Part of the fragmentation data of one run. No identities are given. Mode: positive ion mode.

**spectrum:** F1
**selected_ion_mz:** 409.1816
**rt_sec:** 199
407.189 / 100%
350.183 / 5%
349.181 / 37%
$$$$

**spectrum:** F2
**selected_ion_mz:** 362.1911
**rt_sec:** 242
362.195 / 100%
359.687 / 45%
259.083 / 29%
245.074 / 32%
227.058 / 43%
$$$$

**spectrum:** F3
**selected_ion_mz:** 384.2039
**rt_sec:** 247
384.204 / 100%
382.201 / 9%
$$$$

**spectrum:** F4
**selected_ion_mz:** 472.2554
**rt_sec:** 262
472.256 / 100%
469.755 / 5%
469.249 / 10%
277.089 / 6%
133.086 / 7%
$$$$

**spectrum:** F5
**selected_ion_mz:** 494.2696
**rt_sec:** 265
494.270 / 100%
491.267 / 7%
349.187 / 5%
144.075 / 6%
133.084 / 10%
$$$$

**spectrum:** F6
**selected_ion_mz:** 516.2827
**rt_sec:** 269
516.283 / 100%
513.768 / 5%
513.274 / 7%
144.076 / 7%
$$$$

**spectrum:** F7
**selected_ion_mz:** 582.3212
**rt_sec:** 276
582.323 / 100%
581.347 / 19%
$$$$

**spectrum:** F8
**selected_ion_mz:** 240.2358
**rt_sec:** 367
240.232 / 100%
183.175 / 11%
165.165 / 6%
156.143 / 5%
142.122 / 4%
141.998 / 3%
140.979 / 3%
140.106 / 3%
130.993 / 4%
118.977 / 4%
95.084 / 5%
$$$$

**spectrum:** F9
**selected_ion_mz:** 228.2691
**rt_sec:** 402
228.269 / 100%
212.236 / 5%
$$$$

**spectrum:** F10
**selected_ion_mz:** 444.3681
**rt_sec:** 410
444.369 / 47%
399.172 / 4%
326.279 / 8%
325.273 / 18%
323.256 / 10%
309.269 / 8%
308.266 / 21%
307.262 / 100%
263.240 / 21%
245.225 / 20%
211.168 / 6%
179.175 / 5%
165.128 / 4%
163.145 / 8%
153.089 / 5%
149.133 / 4%
147.116 / 6%
137.131 / 6%
135.115 / 7%
133.103 / 11%
124.123 / 5%
123.117 / 7%
121.100 / 5%
119.086 / 5%
109.100 / 17%
107.086 / 8%
99.044 / 16%
95.084 / 5%
93.068 / 6%
$$$$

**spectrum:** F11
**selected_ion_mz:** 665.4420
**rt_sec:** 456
665.443 / 100%
411.171 / 6%
393.163 / 5%
$$$$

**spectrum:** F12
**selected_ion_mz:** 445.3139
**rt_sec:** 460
445.314 / 100%
443.204 / 40%
142.941 / 6%
$$$$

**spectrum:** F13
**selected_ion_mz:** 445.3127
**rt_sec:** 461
445.313 / 100%
443.201 / 51%
195.065 / 4%
142.939 / 12%
$$$$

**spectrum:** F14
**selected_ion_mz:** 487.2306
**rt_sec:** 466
487.231 / 100%
438.193 / 3%
437.190 / 14%
421.175 / 3%
419.178 / 16%
407.270 / 5%
402.154 / 3%
401.165 / 9%
383.157 / 8%
367.276 / 10%
366.157 / 3%
365.147 / 7%
239.150 / 5%
142.939 / 11%
$$$$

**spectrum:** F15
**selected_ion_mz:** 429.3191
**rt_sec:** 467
429.319 / 100%
309.299 / 3%
308.295 / 14%
298.275 / 3%
214.139 / 3%
$$$$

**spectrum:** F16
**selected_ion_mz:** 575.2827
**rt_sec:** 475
575.281 / 100%
495.327 / 4%
455.332 / 11%
$$$$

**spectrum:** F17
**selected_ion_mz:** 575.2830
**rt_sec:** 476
575.281 / 100%
515.345 / 3%
495.321 / 4%
455.336 / 10%
$$$$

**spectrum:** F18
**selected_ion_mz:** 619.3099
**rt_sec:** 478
619.308 / 100%
539.355 / 3%
499.362 / 10%
233.191 / 3%
$$$$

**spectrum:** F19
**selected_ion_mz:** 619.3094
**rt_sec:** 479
619.311 / 100%
617.362 / 2%
500.367 / 2%
499.363 / 10%
$$$$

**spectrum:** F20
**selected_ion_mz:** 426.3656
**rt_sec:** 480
324.319 / 7%
323.314 / 32%
322.311 / 100%
308.270 / 7%
307.264 / 20%
$$$$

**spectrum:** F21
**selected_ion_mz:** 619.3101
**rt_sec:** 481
619.312 / 100%
540.358 / 1%
539.350 / 2%
501.368 / 1%
500.366 / 3%
499.359 / 9%
239.085 / 1%
$$$$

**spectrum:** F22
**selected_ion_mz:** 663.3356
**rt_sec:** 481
663.337 / 100%
661.451 / 1%
563.407 / 1%
544.397 / 2%
543.382 / 3%
$$$$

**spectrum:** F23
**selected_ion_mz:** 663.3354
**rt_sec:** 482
663.336 / 100%
563.414 / 1%
561.408 / 1%
544.388 / 1%
543.387 / 5%
283.113 / 1%
239.084 / 1%
$$$$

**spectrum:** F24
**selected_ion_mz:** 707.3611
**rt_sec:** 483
707.362 / 100%
705.411 / 2%
607.429 / 4%
606.424 / 2%
605.424 / 2%
587.409 / 3%
$$$$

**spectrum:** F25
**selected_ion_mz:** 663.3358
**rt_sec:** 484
663.336 / 100%
661.396 / 3%
544.392 / 3%
543.384 / 7%
133.085 / 1%
$$$$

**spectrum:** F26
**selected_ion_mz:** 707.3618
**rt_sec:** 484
707.361 / 100%
705.415 / 1%
607.426 / 2%
606.427 / 2%
605.410 / 2%
588.422 / 2%
587.409 / 3%
$$$$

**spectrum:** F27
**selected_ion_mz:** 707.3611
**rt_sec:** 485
707.360 / 100%
607.426 / 3%
606.424 / 2%
605.422 / 2%
588.416 / 3%
587.411 / 4%
$$$$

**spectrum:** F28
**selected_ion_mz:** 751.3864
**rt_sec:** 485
751.387 / 100%
651.452 / 5%
650.448 / 3%
649.444 / 3%
631.443 / 3%
$$$$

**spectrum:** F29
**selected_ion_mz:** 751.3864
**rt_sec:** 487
751.386 / 100%
651.466 / 5%
650.448 / 3%
649.451 / 3%
631.441 / 3%
$$$$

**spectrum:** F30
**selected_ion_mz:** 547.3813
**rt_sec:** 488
547.381 / 100%
133.082 / 4%
$$$$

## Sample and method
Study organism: Homo sapiens
MS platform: maXis
Health: no asthma
Material: child mattress dust
Project: Mattress Dust
Tags: asthma
